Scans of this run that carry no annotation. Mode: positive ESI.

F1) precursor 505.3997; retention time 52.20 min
487.516 (100) | 449.363 (24) | 475.532 (22) | 473.656 (22) |
488.520 (11) | 459.490 (9) | 447.485 (7) | 283.103 (7) |
445.475 (6) | 477.572 (6) | 282.177 (4) | 375.427 (4) |
431.505 (4) | 463.537 (3)

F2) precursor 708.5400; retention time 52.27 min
184.073 (100) | 185.077 (25) | 186.077 (11) | 125.000 (2) |
368.351 (1)

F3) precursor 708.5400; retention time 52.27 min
184.030 (100) | 185.004 (22) | 423.458 (10) | 368.380 (5) |
185.990 (5) | 424.356 (2) | 340.413 (2) | 369.393 (1)

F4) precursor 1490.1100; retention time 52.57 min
758.696 (100) | 732.641 (98) | 772.695 (17) | 746.657 (14) |
733.656 (13) | 757.754 (13) | 756.672 (9) | 1431.242 (6) |
915.712 (6) | 941.810 (6) | 734.606 (3) | 783.684 (3) |
782.744 (2) | 771.841 (2)

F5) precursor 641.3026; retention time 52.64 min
624.215 (100) | 267.248 (52) | 340.017 (22) | 368.383 (5) |
622.534 (3) | 249.273 (2) | 624.907 (2) | 369.408 (2) |
621.493 (1)

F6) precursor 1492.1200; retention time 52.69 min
759.669 (100) | 733.653 (85) | 732.690 (81) | 758.687 (79) |
760.672 (28) | 734.625 (21) | 747.691 (15) | 773.694 (15) |
746.695 (11) | 772.641 (11) | 1432.132 (7) | 942.778 (6) |
916.716 (6) | 1433.316 (5)

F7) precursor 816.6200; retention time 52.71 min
631.671 (100) | 757.593 (26) | 630.657 (17) | 629.681 (10) |
184.011 (10) | 675.699 (6) | 798.823 (6) | 799.714 (4) |
633.487 (4) | 718.684 (3) | 758.720 (2) | 756.740 (2) |
632.410 (2)

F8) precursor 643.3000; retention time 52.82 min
626.246 (100) | 267.253 (26) | 624.904 (11) | 268.275 (10) |
342.002 (10) | 269.299 (9) | 341.029 (4) | 340.007 (4) |
627.381 (2) | 623.546 (1)

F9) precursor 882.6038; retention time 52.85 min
627.657 (100) | 184.003 (85) | 864.700 (51) | 822.682 (29) |
311.289 (25) | 625.674 (20) | 626.709 (18) | 824.753 (17) |
865.739 (15) | 823.612 (15) | 308.077 (12) | 765.670 (12) |
504.478 (10) | 850.722 (10)

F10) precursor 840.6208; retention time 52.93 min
655.679 (100) | 699.641 (44) | 654.710 (12) | 653.692 (7) |
822.807 (6) | 782.781 (4) | 780.769 (3) | 585.686 (3) |
742.801 (2) | 755.742 (2) | 656.870 (2) | 184.083 (2) |
781.622 (2) | 753.298 (1)

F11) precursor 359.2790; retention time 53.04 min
341.356 (100) | 247.092 (70) | 135.090 (58) | 342.338 (22) |
269.125 (17) | 109.146 (14) | 289.303 (12) | 177.229 (11) |
271.335 (10) | 323.344 (10) | 317.315 (9) | 313.355 (8) |
117.071 (8) | 169.207 (6)

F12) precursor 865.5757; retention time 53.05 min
734.646 (100) | 733.684 (35) | 680.687 (23) | 732.893 (7) |
847.839 (5) | 833.809 (5) | 610.724 (3) | 807.766 (3) |
780.636 (2) | 599.456 (2) | 605.780 (2) | 720.800 (2) |
735.786 (2) | 609.750 (2)

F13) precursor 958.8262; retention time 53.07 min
772.787 (100) | 940.674 (47) | 772.117 (23) | 390.431 (22) |
773.739 (22) | 900.839 (21) | 941.803 (17) | 898.946 (14) |
383.333 (14) | 603.815 (10) | 881.905 (9) | 369.064 (8) |
631.653 (7) | 524.438 (7)

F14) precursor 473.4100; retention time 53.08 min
361.315 (100) | 360.366 (63) | 342.425 (54) | 134.967 (29) |
132.089 (22) | 417.306 (22) | 359.369 (19) | 248.168 (18) |
455.481 (16) | 247.068 (15) | 249.153 (14) | 135.972 (11) |
137.060 (9) | 456.324 (5)

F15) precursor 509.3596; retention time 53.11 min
491.520 (100) | 490.523 (31) | 453.465 (27) | 452.653 (15) |
492.546 (12) | 451.484 (7) | 477.513 (6) | 239.242 (5) |
409.401 (5) | 463.504 (5) | 479.659 (5) | 267.282 (5) |
462.519 (5) | 421.446 (4)

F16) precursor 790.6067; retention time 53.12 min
184.073 (100) | 605.548 (17) | 649.517 (10) | 95.086 (3) |
125.000 (3) | 109.101 (3) | 265.253 (2) | 121.101 (1) |
135.117 (1) | 97.101 (1) | 309.277 (1) | 93.070 (1) |
339.290 (1)

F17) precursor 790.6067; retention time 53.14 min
605.609 (100) | 649.599 (60) | 732.660 (17) | 184.023 (8) |
772.746 (3) | 606.699 (2) | 603.640 (2) | 650.559 (2) |
730.854 (1)

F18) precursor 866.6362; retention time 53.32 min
233.068 (100) | 184.073 (23) | 599.322 (7) | 235.084 (5) |
135.091 (4) | 557.372 (3) | 185.077 (2) | 684.397 (1) |
265.091 (1) | 713.460 (1) | 95.085 (1) | 652.457 (1) |
447.350 (1) | 483.340 (1)

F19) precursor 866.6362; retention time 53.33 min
835.660 (100) | 682.756 (73) | 232.986 (49) | 809.800 (35) |
599.562 (27) | 849.783 (26) | 557.548 (24) | 726.692 (22) |
483.465 (18) | 539.533 (15) | 682.009 (15) | 782.836 (14) |
736.723 (13) | 850.705 (11)

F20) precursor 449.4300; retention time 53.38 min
431.486 (100) | 309.324 (30) | 323.333 (27) | 365.397 (25) |
281.275 (24) | 267.255 (21) | 295.274 (19) | 351.342 (19) |
239.214 (19) | 337.339 (18) | 225.200 (17) | 253.234 (17) |
403.478 (17) | 379.442 (15)

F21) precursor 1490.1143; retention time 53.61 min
758.698 (100) | 732.655 (88) | 772.692 (14) | 746.672 (14) |
1431.338 (7) | 941.746 (6) | 915.857 (5) | 733.522 (3) |
759.668 (2) | 817.858 (1)

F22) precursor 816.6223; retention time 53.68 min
631.723 (100) | 675.637 (32) | 758.739 (17) | 630.650 (16) |
629.765 (11) | 757.683 (9) | 798.814 (6) | 184.059 (5) |
799.665 (4) | 676.400 (3) | 718.606 (3) | 633.310 (2) |
632.534 (2) | 756.909 (2)

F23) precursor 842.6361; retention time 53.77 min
657.714 (100) | 656.723 (17) | 783.561 (16) | 655.739 (12) |
824.807 (6) | 184.061 (5) | 659.602 (3) | 784.653 (3) |
575.725 (2) | 483.505 (1) | 744.764 (1) | 810.821 (1) |
825.863 (1)

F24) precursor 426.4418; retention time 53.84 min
259.296 (100) | 370.429 (78) | 417.969 (26) | 394.460 (26) |
296.225 (25) | 391.460 (24) | 392.473 (19) | 366.352 (18) |
369.452 (13) | 367.332 (13) | 128.036 (13) | 210.169 (12) |
368.249 (10) | 280.329 (10)

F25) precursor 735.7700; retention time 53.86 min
184.073 (100) | 368.388 (44) | 369.392 (43) | 185.077 (28) |
186.077 (27) | 187.081 (6) | 124.999 (5) | 387.288 (1) |
104.107 (1) | 188.083 (1)

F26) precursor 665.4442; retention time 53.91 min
609.524 (100) | 647.693 (86) | 608.519 (58) | 646.698 (33) |
648.631 (32) | 309.359 (26) | 630.758 (26) | 607.439 (22) |
184.154 (20) | 553.534 (12) | 605.721 (12) | 630.024 (11) |
371.219 (9) | 552.322 (7)

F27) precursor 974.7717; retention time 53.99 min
495.265 (100) | 551.328 (52) | 439.203 (38) | 607.391 (11) |
368.389 (7) | 383.138 (4) | 106.890 (2) | 651.928 (1) |
496.484 (1) | 468.190 (1) | 762.568 (1) | 131.989 (1) |
472.996 (1) | 519.965 (1)

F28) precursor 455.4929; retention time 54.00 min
297.334 (100) | 296.331 (54) | 185.153 (54) | 395.407 (43) |
114.091 (27) | 315.345 (26) | 186.156 (26) | 337.365 (26) |
353.396 (17) | 314.341 (15) | 399.135 (11) | 115.094 (8) |
203.142 (7) | 425.455 (7)

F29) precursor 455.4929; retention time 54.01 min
395.486 (100) | 297.372 (35) | 296.363 (28) | 437.444 (19) |
420.447 (13) | 438.505 (13) | 187.155 (9) | 185.160 (8) |
399.390 (8) | 397.417 (6) | 396.391 (6) | 186.156 (4) |
203.197 (4) | 385.439 (3)

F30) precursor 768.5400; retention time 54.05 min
627.525 (100) | 184.073 (60) | 585.485 (26) | 146.982 (23) |
709.477 (20) | 768.547 (14) | 340.293 (13) | 626.521 (11) |
563.503 (10) | 339.289 (9) | 625.519 (7) | 341.295 (7) |
185.077 (6) | 95.086 (3)

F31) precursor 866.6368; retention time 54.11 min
681.746 (100) | 611.761 (16) | 848.699 (16) | 725.738 (13) |
808.850 (11) | 849.750 (10) | 806.844 (6) | 680.733 (4) |
610.863 (4) | 184.039 (4) | 779.941 (4) | 682.807 (4) |
834.784 (3) | 735.764 (3)

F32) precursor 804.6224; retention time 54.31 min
745.602 (100) | 761.695 (57) | 663.639 (24) | 605.676 (15) |
621.630 (14) | 184.079 (12) | 786.813 (9) | 746.506 (7) |
619.706 (5) | 681.664 (3) | 649.703 (3) | 787.852 (2) |
549.698 (2) | 692.786 (1)

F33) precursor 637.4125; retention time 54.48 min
581.365 (100) | 619.663 (75) | 618.707 (37) | 503.433 (23) |
620.612 (11) | 340.342 (8) | 351.414 (7) | 579.755 (7) |
525.189 (7) | 350.422 (6) | 601.735 (5) | 629.142 (5) |
577.745 (5) | 591.693 (5)

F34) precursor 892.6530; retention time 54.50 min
874.756 (100) | 707.676 (67) | 358.400 (30) | 761.787 (29) |
747.583 (28) | 834.775 (25) | 550.692 (21) | 860.761 (17) |
637.624 (15) | 760.718 (14) | 875.774 (14) | 833.213 (13) |
626.682 (13) | 599.680 (12)

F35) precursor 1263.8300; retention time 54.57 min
972.920 (100) | 956.861 (99) | 1246.118 (97) | 1204.255 (66) |
602.007 (50) | 639.716 (40) | 1247.380 (37) | 1146.306 (32) |
648.919 (30) | 536.370 (30) | 667.633 (27) | 274.168 (27) |
980.954 (27) | 1245.147 (26)

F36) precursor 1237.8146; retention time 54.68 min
830.730 (100) | 1177.991 (52) | 996.747 (46) | 886.812 (42) |
930.573 (41) | 940.745 (38) | 586.862 (34) | 774.645 (34) |
620.617 (33) | 939.826 (33) | 1220.246 (32) | 942.783 (32) |
1221.345 (30) | 1051.578 (30)

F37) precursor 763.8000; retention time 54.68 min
184.073 (100) | 382.404 (42) | 185.077 (16) | 186.077 (5) |
578.524 (5) | 388.292 (3) | 164.009 (2) | 162.955 (2) |
124.999 (1)

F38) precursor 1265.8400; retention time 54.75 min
309.352 (100) | 310.349 (52) | 615.126 (19) | 1249.215 (15) |
813.033 (12) | 639.641 (9) | 1123.976 (9) | 790.530 (9) |
612.732 (9) | 1248.323 (8) | 479.707 (7) | 1138.097 (7) |
974.862 (7) | 660.469 (7)

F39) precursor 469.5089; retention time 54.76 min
452.428 (100) | 451.443 (66) | 340.411 (35) | 329.261 (11) |
157.119 (8) | 413.386 (7) | 409.456 (5) | 434.426 (4) |
411.481 (4) | 425.517 (4) | 217.209 (4) | 139.049 (4) |
453.375 (4) | 227.198 (3)

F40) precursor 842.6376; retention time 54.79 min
184.073 (100) | 227.200 (27) | 207.052 (22) | 255.231 (14) |
659.501 (12) | 701.553 (10) | 283.260 (10) | 657.577 (10) |
228.202 (8) | 146.981 (8) | 281.249 (7) | 256.235 (7) |
95.085 (7) | 813.989 (5)

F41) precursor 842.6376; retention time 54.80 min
657.679 (100) | 701.609 (60) | 783.640 (20) | 656.762 (14) |
655.684 (10) | 824.856 (9) | 784.813 (8) | 227.253 (7) |
810.759 (5) | 659.651 (5) | 702.322 (4) | 184.082 (4) |
255.245 (3) | 825.877 (3)

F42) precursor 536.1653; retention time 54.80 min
299.062 (100) | 281.051 (59) | 149.045 (53) | 415.037 (42) |
344.976 (25) | 167.055 (17) | 359.029 (17) | 221.084 (11) |
223.064 (10) | 341.018 (9) | 239.095 (8) | 326.965 (6) |
225.043 (5) | 147.066 (3)

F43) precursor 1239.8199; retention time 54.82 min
1183.707 (100) | 1125.008 (55) | 310.367 (45) | 984.000 (42) |
1207.756 (41) | 1222.035 (40) | 1112.318 (40) | 547.505 (34) |
1195.173 (33) | 758.683 (33) | 1222.756 (33) | 1106.986 (33) |
764.140 (31) | 548.703 (27)

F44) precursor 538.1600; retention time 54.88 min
301.059 (100) | 417.035 (99) | 299.062 (85) | 149.045 (72) |
283.048 (59) | 281.051 (53) | 318.279 (50) | 300.062 (41) |
282.051 (23) | 361.026 (21) | 167.055 (21) | 151.041 (19) |
346.974 (18) | 505.105 (18)

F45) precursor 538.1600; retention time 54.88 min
521.143 (100) | 505.210 (32) | 283.088 (10) | 318.346 (7) |
281.098 (6) | 282.102 (4) | 504.245 (3) | 519.811 (2) |
522.019 (1)

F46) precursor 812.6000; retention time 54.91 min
184.021 (100) | 185.014 (30) | 627.597 (17) | 753.583 (14) |
186.036 (11) | 725.613 (8) | 605.654 (8) | 207.973 (6) |
714.730 (6) | 794.818 (2) | 547.524 (1) | 524.563 (1) |
629.528 (1) | 548.478 (1)

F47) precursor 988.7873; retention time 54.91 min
382.404 (100) | 495.265 (25) | 551.328 (17) | 607.390 (4) |
439.203 (3) | 255.232 (1) | 227.201 (1)

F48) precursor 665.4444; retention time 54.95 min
609.499 (100) | 647.740 (67) | 608.592 (51) | 646.775 (32) |
648.721 (26) | 630.729 (25) | 607.651 (23) | 184.018 (14) |
553.561 (12) | 309.358 (9) | 605.674 (9) | 563.223 (5) |
629.729 (5) | 579.501 (5)

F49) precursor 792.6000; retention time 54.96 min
651.658 (100) | 184.057 (63) | 607.690 (18) | 612.724 (11) |
264.282 (4) | 606.813 (4) | 630.703 (3) | 184.879 (2) |
605.693 (2) | 614.822 (1)

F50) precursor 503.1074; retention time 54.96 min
149.045 (100) | 299.062 (78) | 281.051 (50) | 344.976 (49) |
415.036 (33) | 251.046 (33) | 167.055 (30) | 359.028 (18) |
221.084 (17) | 377.188 (14) | 239.095 (11) | 341.017 (11) |
326.965 (10) | 147.065 (4)

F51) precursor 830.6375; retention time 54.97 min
146.982 (100) | 184.073 (73) | 246.088 (49) | 647.500 (40) |
247.092 (23) | 625.519 (10) | 341.303 (7) | 125.000 (7) |
95.086 (7) | 248.093 (6) | 487.220 (4) | 121.101 (4) |
148.111 (3) | 339.290 (3)

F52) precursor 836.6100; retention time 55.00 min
184.015 (100) | 651.636 (88) | 311.278 (37) | 185.001 (25) |
227.146 (19) | 678.574 (8) | 186.070 (7) | 649.555 (7) |
283.261 (6) | 777.662 (6) | 818.894 (5) | 255.229 (4) |
694.615 (4) | 738.685 (3)

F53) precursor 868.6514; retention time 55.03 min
307.291 (100) | 683.838 (59) | 810.780 (49) | 850.860 (40) |
613.667 (28) | 809.766 (25) | 851.908 (22) | 808.732 (20) |
727.812 (20) | 627.740 (11) | 836.833 (11) | 308.247 (8) |
792.882 (6) | 603.888 (5)

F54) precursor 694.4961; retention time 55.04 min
184.033 (100) | 570.606 (33) | 185.013 (24) | 637.593 (14) |
638.572 (13) | 676.669 (8) | 607.605 (6) | 675.743 (5) |
186.074 (4) | 636.730 (3) | 677.827 (3) | 581.389 (2) |
658.782 (2) | 634.661 (2)

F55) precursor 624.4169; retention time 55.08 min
606.684 (100) | 568.445 (86) | 607.585 (51) | 579.582 (26) |
567.545 (16) | 295.205 (16) | 221.105 (16) | 369.178 (13) |
564.802 (11) | 410.491 (11) | 498.392 (11) | 589.542 (10) |
566.626 (10) | 536.672 (9)

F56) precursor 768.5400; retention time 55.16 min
627.661 (100) | 184.086 (28) | 709.615 (21) | 626.750 (10) |
625.708 (5) | 185.040 (4) | 628.427 (4) | 585.616 (4) |
587.845 (1) | 527.526 (1)

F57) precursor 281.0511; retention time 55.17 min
263.198 (100) | 245.250 (24) | 207.157 (21) | 168.198 (19) |
221.187 (19) | 235.155 (14) | 264.175 (10) | 223.278 (8) |
206.093 (7) | 225.209 (7) | 220.147 (7) | 151.125 (6) |
209.266 (5) | 203.210 (5)

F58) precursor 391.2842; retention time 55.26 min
391.279 (100) | 293.303 (81) | 292.300 (30) | 109.101 (4) |
149.023 (4) | 95.086 (4) | 123.117 (3) | 97.101 (3) |
111.117 (2) | 121.101 (2) | 139.111 (2) | 163.148 (1) |
111.080 (1) | 125.133 (1)

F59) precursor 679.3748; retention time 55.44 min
623.491 (100) | 567.394 (26) | 323.348 (19) | 662.490 (14) |
661.862 (11) | 322.021 (8) | 622.596 (5) | 511.334 (3) |
305.325 (3) | 624.374 (2) | 660.808 (2)

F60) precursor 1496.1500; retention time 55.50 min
761.720 (100) | 735.736 (93) | 760.768 (86) | 734.747 (84) |
762.693 (27) | 736.701 (21) | 775.745 (15) | 749.762 (14) |
748.743 (13) | 774.751 (11) | 1436.342 (9) | 944.809 (7) |
918.785 (6) | 917.805 (5)

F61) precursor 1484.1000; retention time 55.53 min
760.683 (100) | 748.860 (28) | 735.769 (21) | 749.740 (18) |
736.605 (17) | 734.796 (17) | 716.744 (14) | 718.744 (13) |
747.823 (12) | 746.879 (10) | 766.777 (8) | 738.839 (6) |
768.867 (6) | 721.905 (6)

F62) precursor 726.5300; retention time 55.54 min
365.300 (100) | 364.294 (82) | 366.290 (46) | 708.636 (44) |
707.616 (30) | 362.317 (29) | 363.301 (21) | 361.288 (17) |
667.653 (7) | 601.621 (3) | 267.333 (2) | 266.290 (1) |
669.719 (1) | 600.703 (1)

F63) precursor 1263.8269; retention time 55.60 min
972.907 (100) | 970.922 (26) | 972.020 (24) | 1175.484 (21) |
955.974 (19) | 1202.497 (14) | 1246.385 (13) | 736.738 (12) |
1014.932 (12) | 646.454 (9) | 1104.017 (9) | 978.666 (9) |
1141.885 (8) | 1261.495 (8)

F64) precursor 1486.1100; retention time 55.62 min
768.657 (100) | 762.719 (76) | 761.696 (74) | 760.755 (67) |
782.748 (48) | 718.745 (48) | 756.729 (23) | 1418.828 (21) |
901.818 (14) | 769.894 (13) | 1468.522 (12) | 951.990 (11) |
734.988 (9) | 723.660 (9)

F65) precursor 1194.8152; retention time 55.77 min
785.463 (100) | 841.523 (90) | 731.524 (74) | 729.398 (73) |
675.444 (51) | 897.593 (49) | 840.888 (34) | 619.397 (28) |
784.780 (26) | 953.463 (22) | 563.298 (19) | 896.843 (19) |
728.750 (12) | 899.740 (12)

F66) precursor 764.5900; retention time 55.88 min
184.073 (100) | 186.077 (45) | 185.077 (45) | 187.081 (11) |
125.000 (8) | 127.004 (3) | 188.082 (2) | 98.984 (2) |
104.107 (2) | 126.003 (1)

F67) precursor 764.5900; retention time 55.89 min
184.018 (100) | 186.024 (56) | 185.013 (55) | 186.971 (12) |
705.494 (6) | 623.553 (6) | 721.719 (5) | 746.643 (4) |
188.047 (3) | 379.324 (2) | 747.749 (2) | 380.298 (1) |
499.433 (1) | 378.410 (1)

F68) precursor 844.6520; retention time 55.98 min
703.707 (100) | 785.687 (61) | 659.814 (38) | 826.872 (27) |
786.794 (26) | 184.154 (15) | 784.671 (11) | 661.679 (10) |
589.728 (9) | 262.122 (7) | 827.901 (6) | 658.758 (5) |
723.688 (5) | 504.515 (5)

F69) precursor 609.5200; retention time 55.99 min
355.088 (100) | 591.732 (35) | 279.264 (27) | 590.792 (21) |
305.303 (11) | 553.461 (11) | 371.069 (7) | 577.225 (7) |
281.089 (6) | 592.865 (6) | 221.147 (4) | 296.358 (4) |
573.693 (3) | 517.581 (3)

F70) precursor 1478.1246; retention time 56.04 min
718.695 (100) | 760.708 (93) | 774.704 (15) | 943.875 (11) |
732.691 (10) | 761.859 (7) | 717.757 (6) | 716.713 (6) |
744.755 (5) | 1419.302 (5) | 901.761 (4) | 719.522 (3) |
734.772 (3) | 762.850 (2)

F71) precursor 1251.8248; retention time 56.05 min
782.966 (100) | 903.727 (80) | 944.958 (79) | 942.790 (66) |
647.306 (66) | 618.807 (62) | 1234.156 (57) | 763.782 (56) |
886.903 (51) | 598.537 (47) | 616.398 (46) | 639.880 (45) |
866.066 (39) | 825.802 (39)

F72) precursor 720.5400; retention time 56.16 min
579.589 (100) | 184.024 (69) | 578.607 (24) | 184.990 (12) |
577.604 (10) | 580.383 (3) | 593.387 (3) | 702.685 (3) |
701.753 (3) | 594.562 (2) | 186.033 (2) | 664.633 (1) |
663.557 (1) | 647.622 (1)

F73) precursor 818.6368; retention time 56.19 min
760.748 (100) | 677.704 (90) | 184.016 (73) | 633.742 (18) |
759.535 (17) | 255.230 (7) | 800.958 (6) | 309.323 (5) |
563.733 (4) | 684.505 (3) | 801.898 (3) | 493.526 (3) |
552.620 (3) | 489.473 (2)

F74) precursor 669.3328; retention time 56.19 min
652.324 (100) | 295.335 (83) | 340.044 (27) | 650.896 (12) |
277.317 (9) | 649.706 (2) | 296.197 (2)

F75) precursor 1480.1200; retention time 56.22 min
718.651 (100) | 760.709 (95) | 719.721 (85) | 761.778 (76) |
720.690 (49) | 762.751 (41) | 734.699 (29) | 577.581 (18) |
774.836 (13) | 944.895 (12) | 746.711 (11) | 733.798 (10) |
732.939 (10) | 1421.339 (9)

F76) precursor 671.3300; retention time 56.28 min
654.312 (100) | 295.275 (38) | 296.323 (16) | 653.096 (12) |
342.049 (12) | 340.083 (7) | 341.062 (6) | 277.316 (3) |
636.845 (2) | 651.870 (2) | 655.747 (2) | 614.667 (1)

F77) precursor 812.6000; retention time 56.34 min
184.022 (100) | 185.033 (28) | 186.037 (10) | 753.598 (9) |
725.697 (4) | 752.780 (4) | 714.739 (3) | 605.672 (2) |
207.912 (2) | 627.753 (2) | 526.505 (2) | 311.348 (2) |
794.879 (2) | 527.473 (1)

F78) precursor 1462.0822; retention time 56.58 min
603.637 (100) | 744.612 (76) | 577.641 (70) | 718.632 (39) |
604.456 (6) | 717.972 (4) | 745.595 (2) | 885.828 (1) |
742.783 (1) | 578.551 (1)

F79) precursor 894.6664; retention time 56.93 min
763.746 (100) | 836.833 (62) | 762.680 (57) | 639.652 (52) |
876.882 (51) | 709.790 (50) | 638.775 (19) | 877.822 (18) |
858.929 (15) | 862.750 (15) | 773.679 (9) | 761.622 (9) |
834.889 (8) | 508.504 (8)

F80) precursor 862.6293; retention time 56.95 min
184.060 (100) | 642.586 (12) | 844.783 (6) | 787.816 (5) |
803.718 (4) | 607.655 (4) | 184.777 (4) | 598.577 (3) |
802.786 (3) | 804.862 (2) | 504.454 (2) | 478.523 (2) |
750.747 (1) | 845.853 (1)

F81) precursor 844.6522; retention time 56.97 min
786.713 (100) | 659.779 (78) | 703.805 (46) | 826.965 (20) |
785.741 (18) | 658.571 (10) | 184.100 (9) | 589.793 (8) |
506.532 (6) | 798.926 (5) | 784.911 (5) | 533.565 (4) |
816.910 (4) | 827.892 (4)

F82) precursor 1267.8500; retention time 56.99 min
1250.291 (100) | 1232.490 (66) | 1084.917 (58) | 888.018 (36) |
1080.023 (36) | 484.518 (34) | 1059.140 (33) | 634.855 (32) |
1146.941 (32) | 1105.226 (29) | 1182.987 (29) | 647.878 (29) |
1236.319 (27) | 632.424 (25)

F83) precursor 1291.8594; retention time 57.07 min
1000.979 (100) | 998.913 (46) | 999.989 (34) | 998.005 (21) |
1274.125 (15) | 602.839 (4) | 687.228 (4) | 654.528 (3) |
1232.238 (3) | 836.877 (3) | 927.049 (3) | 653.330 (3) |
1109.096 (3) | 1248.006 (3)

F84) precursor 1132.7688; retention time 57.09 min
1115.115 (100) | 309.332 (71) | 1116.100 (21) | 529.479 (17) |
340.359 (14) | 1097.120 (14) | 988.894 (14) | 506.269 (14) |
1073.046 (13) | 852.870 (12) | 528.555 (12) | 613.703 (12) |
864.299 (12) | 628.669 (12)

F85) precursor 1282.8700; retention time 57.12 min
991.995 (100) | 1225.017 (64) | 1265.260 (50) | 1264.623 (46) |
1129.301 (42) | 1171.376 (40) | 1116.895 (37) | 948.030 (34) |
786.807 (33) | 828.945 (32) | 957.627 (31) | 604.681 (28) |
588.840 (28) | 1236.086 (27)

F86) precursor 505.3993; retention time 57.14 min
487.510 (100) | 449.455 (26) | 393.446 (13) | 235.161 (12) |
469.537 (10) | 253.194 (9) | 421.490 (8) | 488.459 (8) |
123.089 (7) | 193.154 (6) | 379.466 (6) | 207.115 (6) |
429.505 (6) | 365.374 (6)

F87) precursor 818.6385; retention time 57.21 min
633.703 (100) | 184.062 (48) | 677.646 (46) | 759.785 (24) |
775.745 (12) | 800.812 (10) | 760.791 (9) | 550.478 (5) |
801.844 (4) | 634.527 (3) | 552.506 (3) | 758.710 (3) |
479.549 (3) | 184.777 (2)

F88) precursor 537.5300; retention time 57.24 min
281.333 (100) | 299.322 (33) | 519.876 (27) | 282.251 (20) |
309.344 (5) | 253.280 (4) | 504.207 (4) | 518.742 (3) |
327.357 (2)

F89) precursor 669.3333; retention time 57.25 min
652.378 (100) | 295.272 (96) | 651.721 (40) | 340.009 (32) |
650.799 (29) | 613.622 (13) | 277.254 (12) | 283.270 (5) |
649.790 (4) | 311.313 (4) | 296.237 (3) | 611.561 (3) |
612.653 (3) | 552.775 (3)

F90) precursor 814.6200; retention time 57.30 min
184.047 (100) | 185.007 (30) | 629.693 (20) | 186.024 (11) |
755.654 (8) | 771.690 (5) | 796.914 (5) | 716.676 (3) |
673.650 (3) | 549.558 (2) | 550.613 (2) | 548.448 (1) |
796.026 (1) | 631.564 (1)

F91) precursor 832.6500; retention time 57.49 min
184.073 (100) | 649.515 (65) | 773.505 (25) | 146.982 (21) |
627.534 (9) | 246.088 (6) | 355.069 (3) | 341.304 (2) |
489.238 (2) | 577.521 (2) | 125.000 (2) | 179.982 (1) |
309.278 (1) | 494.339 (1)

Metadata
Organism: Homo sapiens
Instrument: LTQ Orbitrap Velos
Preparation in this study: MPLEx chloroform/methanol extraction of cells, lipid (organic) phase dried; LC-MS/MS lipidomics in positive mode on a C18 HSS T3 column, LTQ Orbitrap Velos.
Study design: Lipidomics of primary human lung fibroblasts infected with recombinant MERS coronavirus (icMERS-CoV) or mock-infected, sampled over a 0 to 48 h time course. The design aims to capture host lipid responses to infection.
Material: primary lung fibroblasts
Method: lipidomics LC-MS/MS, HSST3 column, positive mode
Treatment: mock infection (control)
Time: 36 h
Dataset: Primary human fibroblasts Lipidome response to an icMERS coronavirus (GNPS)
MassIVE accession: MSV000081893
